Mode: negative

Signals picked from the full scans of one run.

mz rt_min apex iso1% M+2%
971.551 17.04 1.3e2 - -
1049.566 17.04 7.4e1 - -
437.335 17.04 6.5e1 - -
465.328 17.05 1.9e3 - -
466.337 17.05 6.8e2 - -
113.926 17.05 5.0e1 - -
1050.553 17.05 4.7e1 - -
981.574 17.06 7.0e2 55 21
972.537 17.06 8.0e1 - -
998.568 17.06 5.5e1 56 -
144.925 17.07 7.9e1 - -
697.510 17.07 7.3e1 - -
101.932 17.07 5.1e1 - -
909.517 17.08 1.6e2 52 -
869.489 17.08 1.4e2 - -
200.857 17.08 1.2e2 - -
875.458 17.09 7.6e1 - -
829.451 17.09 6.3e1 - -
870.495 17.12 4.5e1 - -
910.509 17.14 4.6e1 - -
481.330 17.15 3.6e2 34 -
144.923 17.15 7.1e1 - -
113.928 17.17 5.0e1 - -
218.823 17.17 4.3e1 - -
451.351 17.19 5.7e2 - -
452.360 17.19 1.9e2 - -
234.820 17.21 5.3e1 - -
117.924 17.23 5.3e1 - -
479.346 17.25 1.2e2 - -
670.523 17.25 1.1e2 34 -
669.522 17.26 2.4e2 44 17
451.343 17.28 1.0e2 - -
406.269 17.28 5.1e1 - -
200.855 17.30 9.6e1 - -
805.620 17.37 9.9e1 - -
200.859 17.38 1.1e2 - -
699.496 17.38 5.6e1 - -
697.518 17.39 9.0e1 54 -
806.630 17.39 5.9e1 - -
117.924 17.40 6.0e1 - -
